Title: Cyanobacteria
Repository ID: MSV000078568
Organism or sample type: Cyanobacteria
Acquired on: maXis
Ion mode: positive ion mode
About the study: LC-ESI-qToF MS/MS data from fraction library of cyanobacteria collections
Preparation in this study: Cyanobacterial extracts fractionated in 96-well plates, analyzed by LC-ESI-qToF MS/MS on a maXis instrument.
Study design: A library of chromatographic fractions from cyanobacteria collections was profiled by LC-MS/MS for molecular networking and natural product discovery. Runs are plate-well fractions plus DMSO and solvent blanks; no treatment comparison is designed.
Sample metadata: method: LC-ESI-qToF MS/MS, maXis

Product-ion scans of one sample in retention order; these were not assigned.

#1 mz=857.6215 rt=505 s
301.212 100
301.304 3
302.215 19
303.212 6
579.427 7
840.652 4

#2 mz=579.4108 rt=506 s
109.099 5
153.058 7
185.136 6
188.059 6
193.078 5
276.162 5
297.223 5
299.165 5
301.211 100
302.217 15
320.671 5
323.088 5
325.274 6
440.366 5

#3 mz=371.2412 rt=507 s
187.890 18
193.054 21
213.137 19
216.936 16
225.114 17
293.206 22
301.172 19
301.211 100
302.214 29
305.168 19
331.221 18
354.188 21
369.257 37
369.298 27

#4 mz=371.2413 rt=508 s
148.009 17
204.151 20
228.913 21
250.165 18
258.989 21
268.873 18
295.196 32
301.210 100
303.222 35
325.224 18
332.181 20
369.195 31
369.249 19
369.278 17

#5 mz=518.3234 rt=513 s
124.121 49
147.124 74
203.128 52
226.948 52
235.168 51
258.246 55
297.107 52
353.268 53
413.286 55
502.997 54
508.354 100
515.304 53
515.366 77
516.369 66

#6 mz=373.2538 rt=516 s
123.967 16
135.116 17
185.903 20
211.023 18
213.136 22
237.097 19
270.205 18
275.167 18
277.185 18
313.203 26
336.080 27
354.206 18
371.165 57
371.251 100

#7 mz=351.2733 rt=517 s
125.135 31
136.955 31
213.133 35
226.954 42
239.897 35
249.932 39
260.188 36
266.245 40
274.175 36
321.252 32
333.280 46
348.272 42
349.188 100
349.270 64

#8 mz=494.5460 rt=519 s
146.095 55
226.951 79
288.924 100
356.908 37
371.911 40
373.721 50
385.232 44
405.183 49
422.505 49
426.984 43
428.298 37
435.161 37
448.771 43
450.983 37

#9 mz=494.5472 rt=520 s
158.964 47
167.070 58
220.941 43
242.284 100
271.315 48
355.113 37
355.320 43
357.138 39
373.236 51
376.214 46
419.438 42
453.196 39
492.213 38
492.306 44

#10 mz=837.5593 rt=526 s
125.091 44
158.964 47
226.950 100
357.235 42
431.163 48
554.848 41
568.868 40
611.367 44
638.394 39
718.774 47
804.143 41
833.624 42
834.551 41
835.484 48

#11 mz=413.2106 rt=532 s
109.104 73
115.021 58
169.992 60
173.101 53
202.035 52
243.958 56
301.213 100
301.272 67
323.216 53
345.030 56
371.164 76
373.193 56
393.221 61
410.321 55

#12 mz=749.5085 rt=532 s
158.012 91
188.061 85
228.961 80
242.936 89
404.789 80
427.214 74
459.232 98
469.150 81
532.969 78
681.354 94
697.044 98
710.039 100
716.977 87
746.244 83

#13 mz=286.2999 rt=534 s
248.244 3
284.295 100

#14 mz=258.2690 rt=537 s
115.094 46
122.063 52
156.893 39
161.122 47
168.147 39
187.988 40
199.143 58
201.094 41
206.154 53
207.173 58
212.161 44
233.066 46
256.235 48
256.259 100

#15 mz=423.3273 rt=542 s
154.089 61
184.885 67
289.906 64
293.181 67
310.882 66
320.286 60
343.313 57
348.224 61
362.851 70
363.139 64
373.713 73
385.175 93
394.216 100
421.232 67

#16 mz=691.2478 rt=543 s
158.987 32
274.152 42
312.864 30
345.174 31
381.296 39
383.311 45
508.183 32
512.166 33
589.220 31
600.219 37
604.259 100
605.274 44
608.375 32
689.279 30

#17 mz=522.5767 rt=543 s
149.129 82
181.054 79
249.136 91
252.880 79
273.181 90
308.948 72
311.169 84
362.131 90
388.860 93
389.838 84
436.158 81
454.277 91
478.211 100
520.589 98

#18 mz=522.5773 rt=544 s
107.008 73
171.104 64
196.143 66
232.131 93
293.205 64
295.218 100
309.151 67
371.162 67
393.272 67
423.368 67
475.382 88
482.097 74
520.468 70
520.573 92

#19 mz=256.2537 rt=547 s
54.083 78
98.100 93
109.101 80
143.955 68
154.158 80
162.132 70
167.036 95
173.130 85
204.777 100
218.040 82
234.746 80
238.097 75
238.251 70
244.789 80

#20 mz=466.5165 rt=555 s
84.020 69
111.117 73
115.117 97
129.035 69
226.953 100
275.894 93
278.874 67
286.901 69
321.112 84
326.851 63
362.925 90
397.336 70
435.202 64
445.282 70

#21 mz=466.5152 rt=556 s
189.974 69
194.938 94
195.135 70
211.200 69
243.934 70
245.948 67
264.876 66
265.194 69
330.908 67
398.817 89
414.245 100
464.141 67
464.277 83
464.407 83

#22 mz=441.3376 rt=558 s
154.092 50
162.048 52
226.951 86
251.084 54
289.079 51
306.898 80
308.902 53
310.973 56
371.160 100
372.156 99
376.109 50
385.243 53
438.280 50
439.345 61

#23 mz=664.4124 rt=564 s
135.014 41
147.114 29
165.122 29
214.821 47
226.952 100
320.870 33
358.270 27
458.289 40
495.258 27
650.341 29
661.435 36
661.478 34
661.952 52
662.450 89

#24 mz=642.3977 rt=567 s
123.114 30
144.079 34
158.964 33
232.131 32
243.946 42
366.267 35
413.140 30
415.275 35
442.876 31
451.203 32
639.944 62
640.297 50
640.443 100
640.705 35

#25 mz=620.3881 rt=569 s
135.005 52
177.144 46
220.950 52
226.948 74
242.924 47
245.113 45
262.927 53
288.928 44
307.184 56
348.993 46
444.288 58
519.144 47
617.446 52
617.933 100

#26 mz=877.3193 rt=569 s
156.139 39
177.099 11
226.950 15
423.156 31
425.157 19
441.167 19
466.537 11
469.146 100
470.148 41
471.145 96
472.142 18
495.557 16
812.821 13
875.354 13

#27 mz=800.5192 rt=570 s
164.114 17
226.952 17
298.195 18
362.934 30
368.277 20
430.895 16
606.521 25
610.998 17
624.417 20
624.516 100
625.514 32
626.521 18
666.520 29
689.429 17

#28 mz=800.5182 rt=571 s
158.960 12
161.053 12
226.952 21
256.008 14
265.265 11
312.166 11
347.210 16
398.281 12
624.514 100
625.523 78
626.514 16
660.828 12
666.530 17
782.528 12

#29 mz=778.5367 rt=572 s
253.274 9
264.268 18
282.276 49
283.286 16
300.289 34
362.951 9
566.514 10
584.523 42
585.521 17
602.533 100
603.539 64
604.535 18
760.549 11
761.555 11

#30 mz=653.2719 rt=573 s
407.216 29
465.225 49
466.233 37
503.245 39
521.292 26
522.289 28
549.284 78
550.288 33
566.284 100
567.287 43
575.264 43
576.266 56
593.276 31
635.285 44

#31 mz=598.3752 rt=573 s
158.960 84
226.949 100
312.353 74
359.207 92
362.926 61
370.185 49
370.319 56
430.908 51
440.370 57
517.367 52
529.364 56
547.294 65
553.424 55
596.394 51

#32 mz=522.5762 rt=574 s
159.125 55
163.111 65
184.894 90
226.945 60
249.139 55
267.158 47
270.312 100
301.213 54
307.180 51
386.184 55
388.845 65
456.146 49
520.346 55
520.579 62

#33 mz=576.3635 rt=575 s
184.887 88
240.110 80
295.045 84
300.892 90
329.238 82
340.898 100
344.158 88
358.768 84
385.371 88
419.169 84
419.255 80
438.176 88
439.248 84
506.820 92

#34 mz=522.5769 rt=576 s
133.107 59
155.109 44
184.889 70
235.140 50
293.209 45
307.257 49
311.166 56
341.354 47
391.045 49
398.277 44
434.700 46
445.152 52
505.298 49
520.580 100

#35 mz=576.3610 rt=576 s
166.083 54
235.133 100
254.134 53
277.172 72
303.893 60
306.898 52
338.148 52
359.258 51
377.060 58
390.892 58
461.290 53
565.882 60
566.393 66
574.386 89

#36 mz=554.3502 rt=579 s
113.063 53
172.115 50
176.030 53
177.125 50
226.951 50
236.937 50
331.839 56
336.931 50
352.881 59
417.239 51
500.446 61
550.917 53
551.898 65
552.366 100

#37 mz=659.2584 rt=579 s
140.067 67
158.967 59
252.878 95
320.866 56
415.996 72
430.287 54
463.078 56
465.269 62
481.192 62
537.215 54
538.261 59
600.266 100
609.241 72
641.272 94

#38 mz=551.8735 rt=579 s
189.083 56
254.143 58
273.197 51
290.275 49
317.318 47
330.734 49
336.762 52
372.244 59
378.289 67
540.540 56
543.380 80
544.378 47
549.815 59
550.365 100

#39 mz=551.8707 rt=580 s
172.113 80
183.019 82
243.175 78
255.233 100
270.307 58
314.750 74
359.760 65
412.210 65
418.859 68
441.498 72
532.349 58
540.277 60
543.383 62
544.388 63

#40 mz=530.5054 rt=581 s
57.084 86
137.129 73
161.145 65
162.053 100
226.952 81
254.149 83
279.230 76
298.154 79
298.205 65
309.833 67
395.224 95
405.017 78
472.419 67
528.549 79

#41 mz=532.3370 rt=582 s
226.950 40
254.143 21
279.228 100
298.178 20
330.909 24
499.089 20
521.363 30
522.336 22
522.379 32
529.364 27
529.844 24
529.881 42
530.393 32
530.523 76

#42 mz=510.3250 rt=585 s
158.967 21
184.879 9
232.128 10
270.058 9
308.888 9
356.912 9
373.720 12
426.807 10
433.945 10
445.791 9
459.855 10
505.405 13
508.342 13
508.583 100

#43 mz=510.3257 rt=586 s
226.952 9
229.214 7
257.246 15
265.275 5
363.165 5
364.931 5
371.158 8
373.728 5
424.810 6
499.349 5
499.870 5
507.330 6
508.354 8
508.582 100

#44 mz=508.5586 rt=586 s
158.959 84
175.107 100
188.105 79
208.964 82
226.945 80
232.128 77
238.917 82
329.234 82
410.470 77
439.142 80
489.822 79
492.407 77
499.348 96
506.566 86

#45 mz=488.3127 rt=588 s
215.067 82
260.152 95
351.197 83
362.233 87
401.213 88
406.159 65
416.447 83
463.738 83
471.342 90
475.299 68
477.843 100
485.344 100
485.800 78
486.354 87

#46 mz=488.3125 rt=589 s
166.098 42
226.953 78
232.131 50
336.258 39
352.216 43
352.901 50
477.339 74
477.843 58
481.265 40
485.326 49
485.391 45
486.274 53
486.357 100
486.740 45

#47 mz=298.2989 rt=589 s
187.148 50
229.219 49
247.148 54
257.249 62
258.257 100

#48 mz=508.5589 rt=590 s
172.117 59
177.115 55
210.114 100
258.275 49
262.869 49
276.142 52
305.887 56
342.180 55
351.201 58
366.747 56
414.780 68
427.308 55
444.128 58
506.564 50

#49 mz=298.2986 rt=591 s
184.895 33
206.975 47
230.219 34
233.221 46
251.163 32
252.885 38
257.246 100
258.246 40
258.281 38
294.693 33

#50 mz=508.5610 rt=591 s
80.035 63
121.104 46
158.962 46
161.013 54
256.262 92
257.262 100
268.298 62
279.203 51
304.896 62
341.347 49
360.202 47
376.948 60
474.311 48
506.515 52

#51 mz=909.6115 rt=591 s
128.159 28
226.951 100
278.154 30
356.935 29
360.947 27
362.925 55
389.814 28
430.919 51
566.905 30
605.276 30
634.876 31
650.749 28
770.869 33
905.705 29

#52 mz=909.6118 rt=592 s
158.814 24
190.032 20
226.952 100
245.132 25
268.846 21
294.940 20
362.933 32
498.893 28
499.584 21
566.882 30
634.870 43
641.165 20
683.414 19
702.868 31

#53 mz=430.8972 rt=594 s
158.962 13
178.899 5
225.105 5
226.951 100
227.958 6
251.128 5
252.894 6
270.310 6
285.174 5
311.294 7
320.876 5
334.298 5
429.171 5
429.332 6

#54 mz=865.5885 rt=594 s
158.961 100
226.950 90
268.963 58
320.869 52
321.866 57
322.869 56
330.911 58
472.133 52
656.820 63
724.034 54
727.444 54
796.776 64
806.929 63
862.600 72

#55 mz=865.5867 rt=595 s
226.949 100
242.933 26
252.894 23
294.939 24
340.868 24
383.014 22
465.209 25
566.872 46
592.704 23
660.103 29
660.800 29
774.826 24
801.932 27
861.558 29

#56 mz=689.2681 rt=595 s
216.915 23
543.269 46
579.289 22
581.310 21
587.259 35
588.052 22
598.247 57
599.260 58
601.278 100
602.281 74
603.295 36
657.266 40
658.267 30
685.420 32

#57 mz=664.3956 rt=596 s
226.951 26
362.922 19
430.907 20
448.264 19
479.245 34
521.287 24
565.282 28
566.284 26
575.262 26
576.266 26
579.286 58
580.302 100
581.307 49
635.277 26

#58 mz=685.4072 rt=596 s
135.051 19
216.930 19
226.952 30
541.021 23
543.271 23
569.233 19
572.186 19
579.302 31
587.268 27
598.253 29
599.251 22
601.274 100
602.286 45
629.271 23

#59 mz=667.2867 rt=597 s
226.952 22
430.915 13
449.268 13
479.245 39
521.286 31
551.267 16
575.266 14
576.270 20
579.287 37
580.302 100
581.314 44
607.286 26
635.285 13
664.430 17

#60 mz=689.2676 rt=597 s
200.769 24
313.279 25
323.989 24
501.222 25
544.271 30
580.298 29
598.251 43
599.264 29
601.279 100
602.278 50
603.289 42
629.254 28
657.257 32
685.414 32

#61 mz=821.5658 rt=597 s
204.153 40
226.954 100
227.952 33
262.933 36
280.892 34
317.109 33
345.114 37
479.827 35
574.406 33
603.343 42
634.854 35
677.991 42
777.648 40
818.573 40

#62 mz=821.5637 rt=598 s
226.952 100
266.963 21
277.126 19
329.028 20
362.924 53
437.185 20
447.903 23
465.231 20
536.575 19
686.757 30
688.835 23
741.099 24
755.072 21
818.083 22

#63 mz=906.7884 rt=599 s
116.054 17
172.116 100
173.118 16
174.115 7
218.102 14
226.953 19
430.921 7
439.133 21
441.128 13
485.120 94
486.123 33
487.118 56
488.122 11
489.117 14

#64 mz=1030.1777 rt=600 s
172.114 100
173.117 16
218.101 17
226.950 14
439.134 14
441.128 13
485.118 17
486.120 11
487.117 17
606.029 39
607.034 16
608.025 48
609.025 11
610.018 30

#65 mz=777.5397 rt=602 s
217.987 37
226.955 100
404.277 38
413.264 52
430.909 60
447.168 52
456.835 36
556.351 36
658.439 40
669.192 37
711.421 39
731.515 37
751.458 50
775.497 62

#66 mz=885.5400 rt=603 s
162.944 8
226.950 27
301.133 10
362.920 9
413.265 61
414.266 15
416.274 8
494.567 100
495.300 99
495.569 42
496.307 19
496.573 18
497.306 14
883.560 11

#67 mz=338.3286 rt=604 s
139.150 26
141.165 26
150.137 29
156.139 23
157.887 23
163.150 42
177.162 27
181.160 24
184.176 24
254.249 25
282.277 30
303.308 60
304.330 25
321.316 100

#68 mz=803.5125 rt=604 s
132.985 9
226.951 27
332.884 10
365.273 9
374.883 9
385.180 11
410.470 19
411.483 8
413.267 100
414.272 25
415.267 9
430.928 20
566.871 8
733.537 17

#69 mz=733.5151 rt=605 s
133.086 37
158.959 33
226.918 35
226.954 100
260.885 36
278.253 36
393.284 33
420.392 36
430.918 68
494.560 36
619.717 34
628.786 33
699.478 33
730.474 75

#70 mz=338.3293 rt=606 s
95.083 16
97.065 15
142.119 17
165.173 20
170.161 20
205.201 20
207.215 18
212.242 15
226.218 17
273.743 17
303.307 52
321.315 100
322.319 29
336.222 16

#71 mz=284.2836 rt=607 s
60.042 56
111.077 50
192.874 51
195.022 55
196.202 49
201.043 56
219.993 58
221.981 47
224.234 53
240.881 63
261.896 50
266.307 54
268.259 55
282.275 100

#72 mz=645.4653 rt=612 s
66.028 40
172.129 47
173.117 40
218.901 54
224.920 42
226.950 100
362.922 45
375.905 42
444.888 47
526.424 52
586.437 41
599.405 57
614.393 40
629.526 43

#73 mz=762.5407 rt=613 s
226.955 38
282.278 34
284.815 14
371.131 11
420.906 12
494.551 13
524.831 13
568.525 32
569.522 15
586.542 100
587.541 43
588.542 12
744.555 30
760.564 13

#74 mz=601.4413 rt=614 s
117.086 76
226.951 97
228.952 59
233.157 100
249.142 60
263.130 74
289.049 66
297.923 63
362.918 53
491.317 59
532.349 57
558.397 53
574.421 63
599.449 65

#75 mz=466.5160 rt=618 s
158.964 100
252.872 99
263.876 69
321.187 55
325.816 51
329.237 54
399.210 59
425.061 55
427.284 53
429.281 72
461.795 74
463.263 53
463.775 72
464.339 58

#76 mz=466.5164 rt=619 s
171.039 62
203.097 61
226.957 76
241.119 58
267.096 63
278.804 72
356.172 62
362.932 100
369.194 58
380.220 55
400.994 66
425.229 59
463.323 99
464.289 85

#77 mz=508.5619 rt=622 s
189.023 74
226.945 95
238.911 74
256.300 99
270.312 100
270.961 64
271.311 65
284.294 61
371.160 98
430.919 66
465.784 65
493.537 61
506.346 58
506.555 60

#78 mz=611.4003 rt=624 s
200.964 69
226.954 79
227.947 59
371.250 49
427.312 52
472.816 49
473.929 49
543.051 53
576.899 53
594.556 50
600.914 49
607.863 58
608.952 100
609.670 50

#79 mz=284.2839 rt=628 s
95.090 72
113.060 93
158.966 79
163.122 74
176.168 76
194.866 72
202.890 95
203.060 79
212.066 100
218.122 78
225.189 93
268.293 81
269.300 84
282.273 100

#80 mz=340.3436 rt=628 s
182.162 47
184.888 51
203.060 45
208.893 52
226.217 59
240.233 59
255.128 64
262.115 48
263.134 51
268.259 42
277.195 65
337.885 62
338.353 100

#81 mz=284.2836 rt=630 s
97.099 54
117.070 61
123.118 61
145.168 55
151.121 58
171.841 67
221.227 62
259.074 57
261.895 100
265.054 67
266.284 57
278.943 73
281.302 56
282.210 55

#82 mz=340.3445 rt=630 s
209.111 67
212.201 80
256.859 67
292.190 78
325.327 76
336.732 100
338.253 95
338.308 87
338.339 44

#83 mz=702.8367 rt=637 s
158.962 28
204.107 8
226.952 100
299.147 8
354.918 8
362.924 15
363.928 9
430.914 62
431.924 9
498.191 12
498.901 25
566.884 9
601.267 10
616.224 9

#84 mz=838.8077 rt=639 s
125.060 10
158.961 27
226.953 100
291.194 10
362.922 24
430.915 45
446.244 10
448.896 10
498.905 12
566.894 49
634.873 15
702.874 12
702.955 12
797.452 10

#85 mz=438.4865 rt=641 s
135.003 46
173.093 39
214.252 41
226.951 42
242.286 57
268.301 47
301.223 45
303.782 45
315.168 38
371.163 100
372.166 74
386.830 44
435.103 47
436.218 51

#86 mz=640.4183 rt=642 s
226.951 100
245.225 77
301.178 76
301.223 65
368.403 59
371.166 59
378.913 61
430.907 86
465.308 58
477.332 56
508.129 66
575.189 61
611.461 67
637.369 61

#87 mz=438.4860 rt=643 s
185.895 40
215.258 58
253.880 58
255.130 34
303.181 41
314.763 35
326.192 41
334.199 38
343.995 41
369.158 35
371.163 100
372.167 50
396.863 42
426.391 39

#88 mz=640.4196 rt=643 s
158.967 48
226.950 100
343.250 50
366.205 50
449.702 53
505.046 48
568.862 50
583.019 47
585.501 46
604.839 47
631.423 46
637.969 68
638.470 65
638.595 59

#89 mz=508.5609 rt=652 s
126.975 42
130.122 42
224.233 41
226.952 75
252.866 50
268.311 42
270.316 41
286.958 42
371.169 56
373.147 47
414.771 43
439.143 100
492.549 44
506.533 53

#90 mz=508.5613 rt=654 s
189.190 39
200.955 44
256.300 65
257.303 41
286.311 37
295.308 33
306.716 33
306.894 35
339.174 35
371.171 100
373.150 35
435.352 38
439.143 34
489.532 45

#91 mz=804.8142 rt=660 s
158.968 23
226.953 100
227.954 12
301.207 10
319.154 10
362.924 31
430.918 17
498.897 27
499.902 15
548.659 11
566.939 14
634.877 23
635.884 14
665.489 15
